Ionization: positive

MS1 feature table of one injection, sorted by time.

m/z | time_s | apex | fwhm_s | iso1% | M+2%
112.961 | 581 | 2.0e1 | 6 | - | -
110.019 | 582 | 3.8e1 | 19 | - | -
140.998 | 582 | 1.9e1 | 5 | - | -
130.970 | 584 | 5.1e1 | 6 | - | -
178.989 | 584 | 7.1e0 | 5 | - | -
293.218 | 584 | 7.1e0 | 4 | - | -
105.034 | 585 | 5.1e0 | 4 | - | -
111.984 | 587 | 2.6e1 | 20 | - | -
169.980 | 587 | 1.8e1 | 9 | - | -
241.886 | 588 | 3.7e1 | 6 | - | -
165.984 | 588 | 9.1e0 | 3 | - | -
187.976 | 588 | 5.1e0 | 4 | - | -
139.992 | 589 | 3.4e1 | 15 | - | -
102.094 | 589 | 7.1e0 | 5 | - | -
143.000 | 589 | 6.1e0 | 4 | - | -
154.997 | 589 | 3.0e1 | 6 | - | -
387.203 | 589 | 7.1e0 | 3 | - | -
125.967 | 590 | 7.1e0 | 6 | - | -
114.019 | 590 | 9.1e0 | 5 | - | -
183.085 | 591 | 2.8e1 | 8 | - | -
100.010 | 591 | 1.1e1 | 6 | - | -
130.009 | 591 | 7.1e0 | 5 | - | -
148.970 | 591 | 5.1e0 | 3 | - | -
139.990 | 591 | 3.9e1 | 14 | - | -
267.906 | 592 | 6.1e0 | 7 | - | -
101.506 | 592 | 5.1e0 | 7 | - | -
102.091 | 593 | 6.1e0 | 6 | - | -
258.890 | 593 | 1.9e1 | 7 | - | -
102.014 | 594 | 7.1e0 | 4 | - | -
171.999 | 594 | 1.5e1 | 6 | - | -
387.190 | 594 | 8.1e0 | 4 | - | -
199.994 | 594 | 6.1e0 | 6 | - | -
126.961 | 595 | 1.2e1 | 6 | - | -
159.971 | 596 | 1.8e1 | 7 | - | -
241.889 | 596 | 3.1e1 | 11 | - | -
446.256 | 596 | 2.6e1 | 5 | - | -
223.994 | 596 | 1.3e1 | 3 | - | -
112.516 | 596 | 8.1e0 | 4 | - | -
110.521 | 596 | 5.1e0 | 5 | - | -
145.957 | 597 | 9.1e0 | 5 | - | -
110.019 | 598 | 3.9e1 | 14 | - | -
182.989 | 598 | 2.1e1 | 5 | - | -
119.084 | 598 | 6.6e0 | 5 | - | -
102.093 | 598 | 5.9e0 | 6 | - | -
169.981 | 598 | 1.8e1 | 7 | - | -
183.080 | 598 | 1.6e1 | 3 | - | -
117.960 | 598 | 1.5e1 | 5 | - | -
243.889 | 598 | 1.1e1 | 5 | - | -
124.958 | 598 | 5.1e0 | 6 | - | -
502.285 | 599 | 1.4e1 | 5 | - | -
127.963 | 599 | 5.1e0 | 5 | - | -
113.017 | 600 | 1.6e1 | 18 | - | -
145.929 | 600 | 8.1e0 | 4 | - | -
112.517 | 600 | 1.2e1 | 5 | - | -
494.250 | 600 | 8.1e0 | 4 | - | -
303.887 | 601 | 1.1e1 | 5 | - | -
102.136 | 602 | 4.2e0 | 3 | - | -
201.006 | 602 | 1.1e1 | 3 | - | -
191.181 | 602 | 6.1e0 | 4 | - | -
101.506 | 602 | 6.1e0 | 4 | - | -
160.975 | 602 | 5.1e0 | 6 | - | -
115.968 | 603 | 2.3e1 | 5 | - | -
318.304 | 603 | 1.2e1 | 8 | - | -
241.886 | 603 | 3.4e1 | 4 | - | -
447.268 | 603 | 6.1e0 | 3 | - | -
158.004 | 604 | 1.6e1 | 4 | - | -
516.309 | 604 | 6.1e0 | 4 | - | -
110.526 | 604 | 6.1e0 | 6 | - | -
101.074 | 604 | 1.1e1 | 3 | - | -
139.987 | 605 | 3.4e1 | 8 | - | -
126.961 | 605 | 1.2e1 | 6 | - | -
102.017 | 605 | 4.6e0 | 5 | - | -
223.988 | 605 | 1.2e1 | 4 | - | -
295.232 | 605 | 5.8e0 | 3 | - | -
171.999 | 606 | 2.0e1 | 2 | - | -
236.943 | 606 | 7.1e0 | 3 | - | -
182.984 | 606 | 2.9e1 | 4 | - | -
115.966 | 606 | 2.7e1 | 12 | - | -
143.963 | 607 | 2.7e1 | 14 | - | -
124.957 | 607 | 7.5e0 | 4 | - | -
110.518 | 607 | 6.1e0 | 7 | - | -
346.303 | 607 | 1.6e1 | 2 | - | -
154.992 | 608 | 2.7e1 | 14 | - | -
112.523 | 608 | 1.2e1 | 5 | - | -
437.198 | 608 | 1.0e1 | 3 | - | -
112.956 | 608 | 9.8e0 | 4 | - | -
446.255 | 608 | 1.7e1 | 3 | - | -
494.235 | 608 | 5.1e0 | 5 | - | -
184.988 | 609 | 3.3e1 | 15 | - | -
699.363 | 609 | 5.0e1 | 4 | - | -
241.891 | 609 | 4.1e1 | 10 | - | -
159.967 | 609 | 1.7e1 | 12 | - | -
139.991 | 610 | 3.1e1 | 4 | - | -
460.277 | 610 | 1.4e1 | 4 | - | -
568.250 | 610 | 1.3e1 | 4 | - | -
201.007 | 610 | 1.1e1 | 5 | - | -
125.979 | 610 | 6.1e0 | 5 | - | -
223.997 | 610 | 1.3e1 | 4 | - | -
135.120 | 610 | 9.4e0 | 8 | - | -
731.287 | 611 | 4.4e1 | 7 | - | -
366.150 | 611 | 4.4e1 | 10 | - | -
696.402 | 611 | 1.1e1 | 4 | - | -
515.335 | 611 | 1.1e1 | 4 | - | -
243.212 | 611 | 9.1e0 | 5 | - | -
269.176 | 611 | 5.1e0 | 3 | - | -
573.244 | 611 | 8.1e0 | 6 | - | -
368.152 | 612 | 3.4e1 | 9 | - | -
126.955 | 612 | 6.1e0 | 6 | - | -
354.277 | 612 | 3.4e1 | 12 | - | -
112.520 | 613 | 1.5e1 | 7 | - | -
140.995 | 613 | 1.5e1 | 7 | - | -
201.000 | 613 | 1.1e1 | 8 | - | -
336.266 | 613 | 8.1e0 | 6 | - | -
185.985 | 613 | 6.1e0 | 3 | - | -
143.958 | 613 | 2.3e1 | 8 | - | -
502.273 | 613 | 1.2e1 | 3 | - | -
139.995 | 614 | 3.8e1 | 7 | - | -
101.506 | 614 | 7.1e0 | 5 | - | -
732.292 | 614 | 1.8e1 | 5 | - | -
156.991 | 614 | 1.0e1 | 7 | - | -
416.230 | 614 | 9.1e0 | 5 | - | -
429.189 | 614 | 7.1e0 | 3 | - | -
142.963 | 614 | 6.2e0 | 5 | - | -
111.519 | 615 | 2.4e1 | 5 | - | -
159.963 | 615 | 1.9e1 | 5 | - | -
415.213 | 615 | 4.1e1 | 2 | - | -
699.356 | 615 | 3.8e1 | 7 | - | -
335.260 | 616 | 3.0e1 | 11 | - | -
243.893 | 616 | 1.6e1 | 4 | - | -
258.888 | 616 | 1.6e1 | 4 | - | -
111.982 | 616 | 1.9e1 | 9 | - | -
100.013 | 616 | 1.0e1 | 15 | - | -
256.914 | 616 | 7.1e0 | 5 | - | -
701.355 | 616 | 7.1e0 | 4 | - | -
139.991 | 617 | 3.9e1 | 7 | - | -
154.995 | 617 | 2.7e1 | 4 | - | -
367.657 | 617 | 2.0e1 | 5 | - | -
165.987 | 617 | 1.7e1 | 7 | - | -
112.517 | 617 | 1.4e1 | 7 | - | -
199.988 | 617 | 8.1e0 | 6 | - | -
694.402 | 618 | 4.7e1 | 5 | - | -
182.981 | 618 | 3.8e1 | 7 | - | -
677.374 | 618 | 1.8e1 | 3 | - | -
110.518 | 618 | 6.1e0 | 6 | - | -
185.992 | 618 | 5.1e0 | 5 | - | -
114.972 | 618 | 1.2e1 | 6 | - | -
125.966 | 618 | 7.1e0 | 5 | - | -
113.014 | 619 | 1.7e1 | 8 | - | -
452.246 | 619 | 1.3e1 | 4 | - | -
253.910 | 619 | 6.1e0 | 4 | - | -
178.991 | 619 | 5.1e0 | 2 | - | -
115.964 | 620 | 2.1e1 | 2 | - | -
111.519 | 620 | 1.8e1 | 4 | - | -
242.897 | 620 | 8.1e0 | 4 | - | -
429.191 | 620 | 7.1e0 | 5 | - | -
128.957 | 621 | 4.8e1 | 9 | - | -
477.286 | 621 | 2.8e1 | 3 | - | -
159.963 | 621 | 1.4e1 | 6 | - | -
101.508 | 621 | 6.1e0 | 3 | - | -
141.003 | 622 | 1.3e1 | 10 | - | -
101.073 | 622 | 7.1e0 | 3 | - | -
100.013 | 622 | 1.4e1 | 4 | - | -
241.890 | 623 | 3.0e1 | 9 | - | -
678.368 | 623 | 1.4e1 | 4 | - | -
143.962 | 623 | 2.8e1 | 3 | - | -
571.243 | 623 | 1.0e1 | 7 | - | -
223.986 | 623 | 1.0e1 | 5 | - | -
135.120 | 623 | 9.1e0 | 7 | - | -
154.993 | 624 | 2.6e1 | 4 | - | -
125.970 | 624 | 5.1e0 | 5 | - | -
128.953 | 624 | 5.1e1 | 4 | - | -
169.981 | 624 | 1.6e1 | 8 | - | -
114.970 | 624 | 1.1e1 | 4 | - | -
111.985 | 625 | 2.3e1 | 11 | - | -
165.986 | 625 | 1.1e1 | 5 | - | -
112.518 | 625 | 1.7e1 | 10 | - | -
100.012 | 625 | 9.8e0 | 3 | - | -
577.285 | 626 | 9.4e0 | 5 | - | -
695.409 | 626 | 3.8e1 | 9 | - | -
677.384 | 626 | 2.2e1 | 5 | - | -
521.264 | 626 | 1.7e1 | 3 | - | -
274.861 | 626 | 7.1e0 | 4 | - | -
393.608 | 626 | 6.1e0 | 4 | - | -
705.340 | 627 | 4.4e1 | 5 | - | -
368.645 | 627 | 1.9e1 | 2 | - | -
366.146 | 627 | 4.2e1 | 14 | 34 | -
700.360 | 627 | 3.9e1 | 7 | - | -
102.090 | 627 | 7.1e0 | 3 | - | -
367.651 | 628 | 3.5e1 | 7 | - | -
243.211 | 628 | 2.5e1 | 2 | - | -
649.221 | 628 | 8.6e0 | 5 | - | -
101.506 | 628 | 6.1e0 | 9 | - | -
130.969 | 628 | 5.0e1 | 24 | - | -
733.291 | 628 | 2.5e1 | 7 | - | -
287.119 | 628 | 6.1e0 | 5 | - | -
522.285 | 628 | 5.1e0 | 5 | - | -
368.144 | 629 | 3.8e1 | 11 | - | -
112.961 | 629 | 1.8e1 | 3 | - | -
111.519 | 629 | 2.3e1 | 6 | - | -
571.247 | 630 | 2.3e1 | 3 | - | -
199.988 | 630 | 6.1e0 | 4 | - | -
569.244 | 630 | 1.8e1 | 3 | 50 | -
140.991 | 630 | 1.7e1 | 4 | - | -
241.888 | 631 | 3.2e1 | 4 | - | -
114.979 | 631 | 9.7e0 | 3 | - | -
158.000 | 631 | 9.1e0 | 6 | - | -
101.010 | 632 | 6.1e0 | 4 | - | -
741.301 | 632 | 5.1e0 | 5 | - | -
127.969 | 632 | 5.1e0 | 3 | - | -
731.786 | 632 | 7.1e0 | 5 | - | -
102.126 | 633 | 6.1e0 | 7 | - | -
574.231 | 633 | 5.1e0 | 3 | - | -
111.523 | 633 | 2.7e1 | 3 | - | -
140.996 | 633 | 2.1e1 | 5 | - | -
100.008 | 633 | 9.1e0 | 6 | - | -
110.520 | 634 | 7.1e0 | 16 | - | -
112.965 | 635 | 1.6e1 | 6 | - | -
286.119 | 635 | 1.2e1 | 5 | - | -
648.206 | 635 | 1.0e1 | 7 | - | -
184.991 | 635 | 3.4e1 | 4 | - | -
243.891 | 635 | 1.4e1 | 2 | - | -
333.153 | 635 | 8.1e0 | 3 | - | -
137.979 | 635 | 8.1e0 | 6 | - | -
450.239 | 635 | 7.1e0 | 2 | - | -
492.275 | 636 | 3.5e1 | 7 | - | -
368.153 | 636 | 2.1e1 | 5 | - | -
303.879 | 636 | 8.1e0 | 5 | - | -
242.895 | 636 | 7.1e0 | 5 | - | -
695.414 | 636 | 2.8e1 | 6 | - | -
100.011 | 637 | 1.2e1 | 4 | - | -
178.994 | 637 | 8.1e0 | 2 | - | -
367.151 | 637 | 3.9e1 | 12 | - | -
100.508 | 637 | 3.3e1 | 5 | - | -
115.967 | 637 | 2.9e1 | 14 | - | -
182.976 | 637 | 2.8e1 | 5 | - | -
293.209 | 638 | 9.3e0 | 4 | - | -
733.298 | 638 | 9.1e0 | 5 | - | -
101.509 | 638 | 8.7e0 | 8 | - | -
114.013 | 638 | 6.1e0 | 4 | - | -
147.966 | 638 | 6.6e0 | 5 | - | -
701.336 | 639 | 8.1e0 | 4 | - | -
112.517 | 639 | 1.8e1 | 8 | - | -
366.149 | 639 | 1.7e1 | 3 | - | -
492.284 | 640 | 2.4e1 | 5 | - | -
101.072 | 640 | 1.0e1 | 5 | - | -
699.361 | 641 | 3.9e1 | 3 | - | -
241.887 | 641 | 3.4e1 | 8 | - | -
143.963 | 641 | 2.0e1 | 6 | - | -
147.972 | 641 | 9.1e0 | 3 | - | -
412.215 | 641 | 1.1e1 | 4 | - | -
142.993 | 642 | 1.1e1 | 3 | - | -
286.120 | 642 | 1.1e1 | 6 | - | -
452.246 | 642 | 2.1e1 | 6 | - | -
367.659 | 642 | 1.4e1 | 5 | - | -
115.964 | 643 | 2.5e1 | 8 | - | -
149.956 | 643 | 5.6e0 | 7 | - | -
694.405 | 644 | 4.8e1 | 9 | - | -
140.999 | 644 | 1.8e1 | 5 | - | -
648.225 | 644 | 6.1e0 | 5 | - | -
111.984 | 644 | 2.1e1 | 8 | - | -
368.145 | 644 | 1.4e1 | 3 | - | -
494.320 | 644 | 7.1e0 | 6 | - | -
145.925 | 644 | 6.4e0 | 6 | - | -
113.018 | 645 | 2.4e1 | 7 | - | -
304.300 | 645 | 6.1e0 | 3 | - | -
101.011 | 645 | 7.0e0 | 5 | - | -
159.970 | 646 | 1.7e1 | 7 | - | -
153.984 | 646 | 1.1e1 | 3 | - | -
130.013 | 646 | 6.1e0 | 4 | - | -
100.017 | 646 | 1.0e1 | 4 | - | -
112.960 | 647 | 1.2e1 | 4 | - | -
515.297 | 647 | 8.6e0 | 4 | - | -
336.263 | 647 | 1.0e1 | 5 | - | -
571.250 | 647 | 9.1e0 | 3 | - | -
213.890 | 648 | 7.1e0 | 3 | - | -
254.917 | 648 | 5.1e0 | 3 | - | -
184.990 | 649 | 3.5e1 | 8 | - | -
258.898 | 649 | 1.7e1 | 5 | - | -
117.962 | 649 | 1.4e1 | 5 | - | -
112.519 | 650 | 1.8e1 | 16 | - | -
114.968 | 650 | 8.1e0 | 5 | - | -
182.980 | 650 | 3.4e1 | 3 | - | -
241.890 | 650 | 3.3e1 | 10 | - | -
284.917 | 650 | 7.1e0 | 6 | - | -
348.144 | 651 | 1.3e1 | 6 | - | -
158.003 | 651 | 1.1e1 | 6 | - | -
130.967 | 651 | 4.6e1 | 9 | - | -
115.968 | 652 | 2.3e1 | 8 | - | -
128.954 | 652 | 5.2e1 | 39 | - | -
113.016 | 652 | 1.5e1 | 10 | - | -
139.987 | 653 | 3.6e1 | 5 | - | -
143.963 | 653 | 3.1e1 | 7 | - | -
156.985 | 653 | 1.6e1 | 5 | - | -
201.015 | 653 | 1.5e1 | 6 | - | -
159.970 | 653 | 1.3e1 | 5 | - | -
101.510 | 653 | 7.1e0 | 6 | - | -
494.332 | 654 | 8.1e0 | 5 | - | -
184.987 | 655 | 4.2e1 | 9 | - | -
153.978 | 655 | 1.6e1 | 4 | - | -
140.997 | 655 | 1.8e1 | 3 | - | -
505.257 | 656 | 4.6e1 | 3 | - | -
334.252 | 656 | 3.4e1 | 7 | - | -
165.990 | 656 | 1.8e1 | 3 | - | -
527.244 | 656 | 1.7e1 | 6 | - | -
282.914 | 656 | 1.5e1 | 4 | - | -
506.282 | 656 | 1.2e1 | 4 | - | -
100.510 | 657 | 4.7e1 | 25 | - | -
487.254 | 657 | 4.4e1 | 5 | - | -
351.142 | 657 | 8.1e0 | 6 | - | -
560.162 | 657 | 6.1e0 | 6 | - | -
505.264 | 658 | 4.4e1 | 7 | 40 | -
154.992 | 658 | 3.4e1 | 5 | - | -
559.168 | 658 | 1.7e1 | 5 | - | -
521.262 | 658 | 7.1e0 | 4 | - | -
156.966 | 658 | 1.1e1 | 6 | - | -
351.155 | 658 | 5.1e0 | 4 | - | -
201.003 | 659 | 9.1e0 | 3 | - | -
101.077 | 659 | 8.8e0 | 3 | - | -
182.982 | 659 | 3.5e1 | 5 | - | -
558.183 | 659 | 1.7e1 | 4 | - | -
1016.536 | 660 | 6.1e0 | 4 | - | -
101.505 | 660 | 9.4e0 | 9 | - | -
186.960 | 661 | 5.1e1 | 4 | - | -
115.965 | 661 | 2.2e1 | 9 | - | -
278.221 | 661 | 2.8e1 | 5 | - | -
169.976 | 661 | 1.4e1 | 4 | - | -
112.964 | 661 | 1.3e1 | 4 | - | -
284.918 | 661 | 9.8e0 | 2 | - | -
239.895 | 661 | 7.1e0 | 5 | - | -
158.004 | 662 | 1.0e1 | 7 | - | -
139.991 | 662 | 4.5e1 | 42 | - | -
100.012 | 663 | 1.4e1 | 16 | - | -
146.985 | 663 | 6.1e0 | 3 | - | -
278.229 | 663 | 2.4e1 | 3 | - | -
101.070 | 663 | 1.2e1 | 3 | - | -
128.957 | 664 | 5.2e1 | 7 | - | -
112.516 | 664 | 2.0e1 | 5 | - | -
145.950 | 664 | 1.6e1 | 8 | - | -
112.956 | 664 | 1.1e1 | 5 | - | -
144.983 | 664 | 1.0e1 | 9 | - | -
527.235 | 664 | 1.0e1 | 4 | - | -
635.215 | 665 | 4.1e1 | 8 | - | -
143.961 | 665 | 3.1e1 | 12 | - | -
141.000 | 665 | 1.8e1 | 5 | - | -
165.988 | 665 | 1.7e1 | 10 | - | -
112.519 | 666 | 1.8e1 | 17 | - | -
469.253 | 666 | 1.3e1 | 4 | - | -
159.965 | 666 | 1.1e1 | 6 | - | -
114.968 | 666 | 9.1e0 | 5 | - | -
101.508 | 666 | 6.1e0 | 4 | - | -
480.297 | 666 | 1.8e1 | 5 | - | -
113.016 | 666 | 1.8e1 | 4 | - | -
505.257 | 667 | 3.0e1 | 5 | - | -
494.320 | 667 | 1.4e1 | 5 | - | -
171.990 | 667 | 1.4e1 | 3 | - | -
500.263 | 667 | 5.1e0 | 6 | - | -
115.967 | 667 | 2.8e1 | 11 | - | -
182.988 | 667 | 2.2e1 | 4 | - | -
240.105 | 667 | 1.9e1 | 3 | - | -
634.215 | 667 | 1.9e1 | 6 | - | -
638.192 | 667 | 1.1e1 | 3 | - | -
110.521 | 667 | 8.1e0 | 8 | - | -
149.958 | 667 | 6.1e0 | 4 | - | -
632.208 | 668 | 3.0e1 | 4 | - | -
287.125 | 668 | 1.1e1 | 4 | - | -
279.219 | 668 | 6.1e0 | 3 | - | -
488.236 | 669 | 1.0e1 | 3 | - | -
334.252 | 669 | 3.3e1 | 6 | - | -
111.521 | 669 | 3.1e1 | 27 | - | -
337.280 | 670 | 3.5e1 | 7 | - | -
117.960 | 670 | 1.6e1 | 4 | - | -
452.249 | 671 | 2.9e1 | 5 | - | -
223.989 | 671 | 1.2e1 | 4 | - | -
163.993 | 671 | 9.1e0 | 4 | - | -
101.511 | 671 | 8.1e0 | 5 | - | -
114.023 | 671 | 5.1e0 | 3 | - | -
338.291 | 672 | 1.3e1 | 5 | - | -
149.951 | 672 | 8.6e0 | 3 | - | -
413.226 | 672 | 8.1e0 | 3 | - | -
143.960 | 672 | 2.6e1 | 11 | - | -
568.230 | 672 | 1.5e1 | 5 | - | -
128.953 | 673 | 3.2e1 | 5 | - | -
543.296 | 673 | 6.8e0 | 4 | - | -
696.413 | 673 | 5.1e0 | 5 | - | -
337.275 | 673 | 3.9e1 | 6 | - | -
130.969 | 673 | 3.7e1 | 22 | - | -
243.218 | 673 | 5.1e0 | 6 | - | -
184.985 | 674 | 3.4e1 | 8 | - | -
113.013 | 674 | 1.6e1 | 5 | - | -
284.922 | 674 | 9.1e0 | 8 | - | -
125.970 | 674 | 6.1e0 | 4 | - | -
127.975 | 674 | 6.1e0 | 2 | - | -
334.246 | 674 | 3.2e1 | 2 | - | -
632.196 | 674 | 2.9e1 | 5 | - | -
300.969 | 674 | 9.6e0 | 3 | - | -
100.015 | 674 | 8.1e0 | 8 | - | -
564.186 | 674 | 5.1e0 | 4 | - | -
633.213 | 675 | 3.9e1 | 7 | - | -
241.889 | 675 | 3.5e1 | 5 | - | -
482.333 | 675 | 2.4e1 | 6 | - | -
